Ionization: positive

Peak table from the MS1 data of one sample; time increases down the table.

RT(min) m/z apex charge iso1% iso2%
42.83 339.345 2.0e4 - - -
42.83 480.157 1.9e4 - - -
42.83 304.645 9.8e3 - - -
42.83 1119.767 6.3e3 - - -
42.87 382.029 2.8e4 - - -
42.87 308.000 2.5e4 - - -
42.87 188.016 2.2e4 - - -
42.87 495.114 1.7e4 - - -
42.87 811.903 1.1e4 - - -
42.87 235.165 7.6e3 - - -
42.87 811.440 5.1e3 - - -
42.94 223.502 1.1e4 - - -
43.00 345.282 1.6e4 - - -
43.00 1120.650 7.1e3 - - -
43.00 1118.794 6.7e3 - - -
43.04 327.271 2.1e4 - - -
43.04 818.914 1.2e4 - - -
43.04 1118.764 8.6e3 - - -
43.04 1101.765 7.4e3 - - -
43.07 304.646 8.7e3 - - -
43.07 559.364 8.5e3 - - -
43.13 188.016 2.1e4 - - -
43.13 540.622 8.3e3 - - -
43.13 540.630 8.2e3 - - -
43.13 1140.569 5.7e3 - - -
43.17 311.995 9.2e3 - - -
43.17 224.186 9.1e3 - - -
43.17 376.021 8.9e3 - - -
43.17 379.045 8.1e3 - - -
43.17 381.026 5.6e3 - - -
43.20 309.997 2.0e4 - - -
43.20 339.345 2.0e4 - - -
43.20 610.273 1.9e4 - - -
43.20 552.354 8.7e3 - - -
43.23 1104.707 1.6e4 - - -
43.23 143.118 9.3e3 - - -
43.23 376.020 6.4e3 - - -
43.33 117.589 1.5e4 - - -
43.33 495.114 1.1e4 - - -
43.33 727.348 1.1e4 - - -
43.36 341.250 1.0e4 - - -
43.36 378.049 5.8e3 - - -
43.40 377.046 1.0e4 - - -
43.40 378.018 7.5e3 - - -
43.43 545.943 1.1e4 - - -
43.43 235.165 8.1e3 - - -
43.47 811.901 1.4e4 - - -
43.47 117.589 1.3e4 - - -
43.50 555.173 1.3e4 - - -
43.50 304.646 1.2e4 - - -
43.50 389.112 1.1e4 - - -
43.50 1125.725 8.3e3 - - -
43.53 339.344 9.8e3 - - -
43.53 381.041 6.4e3 - - -
43.56 550.851 6.0e3 - - -
43.59 1124.722 1.6e4 - - -
43.62 405.458 1.0e4 - - -
43.62 609.235 8.3e3 - - -
43.66 339.345 1.4e4 - - -
43.66 493.117 1.1e4 - - -
43.66 223.510 1.1e4 - - -
43.66 379.044 9.2e3 - - -
43.69 540.927 1.3e4 - - -
43.69 811.879 8.3e3 - - -
43.69 562.319 8.2e3 - - -
43.69 469.339 6.2e3 - - -
43.73 726.345 2.2e4 - - -
43.73 702.214 1.1e4 - - -
43.73 223.507 9.1e3 - - -
43.79 463.130 2.8e4 - - -
43.82 235.165 6.0e3 - - -
43.86 249.206 2.0e4 - - -
43.86 189.020 1.2e4 - - -
43.89 235.185 8.8e3 - - -
43.92 621.270 2.4e4 - - -
43.92 327.271 2.4e4 - - -
43.92 363.181 8.5e3 - - -
43.92 378.049 7.2e3 - - -
43.95 266.232 2.9e4 - - -
43.95 308.000 2.6e4 - - -
43.95 117.589 1.3e4 - - -
43.95 810.954 9.7e3 - - -
43.95 981.974 9.5e3 - - -
43.95 377.047 9.3e3 - - -
43.95 1121.730 9.2e3 - - -
43.95 198.185 8.8e3 - - -
43.95 1102.619 8.5e3 - - -
43.95 378.018 5.6e3 - - -
43.98 189.018 1.5e4 - - -
43.98 223.514 1.0e4 - - -
43.98 1118.763 7.0e3 - - -
44.01 540.939 1.7e4 - - -
44.01 189.015 1.7e4 - - -
44.04 188.019 2.5e4 - - -
44.04 363.171 9.5e3 - - -
44.04 190.016 7.9e3 - - -
44.04 475.296 7.6e3 - - -
44.04 612.208 6.8e3 - - -
44.07 818.914 1.3e4 - - -
44.07 188.021 1.2e4 - - -
44.07 405.447 9.6e3 - - -
44.07 610.211 5.8e3 - - -
44.11 188.020 2.0e4 - - -
44.11 561.859 9.1e3 - - -
44.11 540.621 7.5e3 - - -
44.14 545.944 9.1e3 - - -
44.17 345.282 1.4e4 - - -
44.17 810.334 6.5e3 - - -
44.21 309.997 2.3e4 - - -
44.21 249.206 1.5e4 - - -
44.21 811.880 6.0e3 - - -
44.24 308.000 2.7e4 - - -
44.24 726.376 1.8e4 - - -
44.24 235.186 9.8e3 - - -
44.24 379.045 8.7e3 - - -
44.24 378.048 6.8e3 - - -
44.24 540.629 6.3e3 - - -
44.27 188.016 2.2e4 - - -
44.27 1139.571 1.1e4 - - -
44.27 1142.657 1.0e4 - - -
44.27 223.511 9.7e3 - - -
44.27 812.420 8.8e3 - - -
44.30 382.038 5.9e3 - - -
44.33 405.200 6.8e3 - - -
44.33 309.990 5.2e3 - - -
44.37 266.232 2.9e4 - - -
44.37 391.284 9.0e3 - - -
44.37 363.181 8.6e3 - - -
44.40 562.319 9.8e3 - - -
44.40 1120.651 6.3e3 - - -
44.43 540.604 1.6e4 - - -
44.43 727.348 9.2e3 - - -
44.43 223.514 9.0e3 - - -
44.43 1101.765 8.8e3 - - -
44.43 378.017 8.3e3 - - -
44.43 1139.615 5.6e3 - - -
44.46 551.853 2.2e4 - - -
44.49 304.646 9.3e3 - - -
44.52 125.346 6.0e3 - - -
44.56 189.015 1.6e4 - - -
44.56 1104.705 1.6e4 - - -
44.56 612.289 1.1e4 - - -
44.62 188.017 2.4e4 - - -
44.62 309.997 2.0e4 - - -
44.65 117.589 1.6e4 - - -
44.65 1121.731 1.2e4 - - -
44.65 464.130 1.1e4 - - -
44.68 405.447 9.8e3 - - -
44.71 223.513 1.2e4 - - -
44.71 727.348 1.1e4 - - -
44.74 1105.668 1.0e4 - - -
44.74 812.421 7.6e3 - - -
44.78 382.029 2.9e4 - - -
44.78 309.997 2.2e4 - - -
44.78 188.019 2.2e4 - - -
44.78 117.589 1.6e4 - - -
44.78 304.646 1.0e4 - - -
44.78 1142.655 8.8e3 - - -
44.78 810.955 7.4e3 - - -
44.81 345.282 1.6e4 - - -
44.81 981.974 1.2e4 - - -
44.81 629.193 1.1e4 - - -
44.81 223.516 1.0e4 - - -
44.81 609.237 9.8e3 - - -
44.81 235.185 8.8e3 - - -
44.84 643.587 1.2e4 - - -
44.87 382.038 4.8e3 - - -
44.90 981.472 1.5e4 - - -
44.90 613.471 1.3e4 - - -
44.90 477.292 1.1e4 - - -
44.90 1118.764 8.6e3 - - -
44.90 363.174 8.2e3 - - -
44.90 223.513 8.2e3 - - -
44.90 311.995 7.9e3 - - -
44.93 382.029 2.1e4 - - -
44.93 377.047 1.1e4 - - -
44.93 235.173 8.9e3 - - -
44.97 266.232 2.9e4 - - -
44.97 540.927 1.1e4 - - -
44.97 561.861 7.5e3 - - -
45.00 480.157 2.3e4 - - -
45.00 955.560 1.8e4 - - -
45.03 117.589 1.4e4 - - -
45.03 753.550 7.3e3 - - -
45.06 955.648 9.8e3 - - -
45.06 189.019 8.2e3 - - -
45.06 379.046 7.0e3 - - -
45.09 189.015 1.6e4 - - -
45.09 811.902 1.2e4 - - -
45.09 223.518 1.1e4 - - -
45.13 613.458 1.8e4 - - -
45.13 1279.206 1.4e4 - - -
45.13 1139.573 1.1e4 - - -
45.13 937.533 8.9e3 - - -
45.16 959.569 2.1e4 - - -
45.16 818.913 1.5e4 - - -
45.16 613.472 1.4e4 - - -
45.16 727.349 1.3e4 - - -
45.16 1219.777 7.8e3 - - -
45.19 327.271 2.6e4 - - -
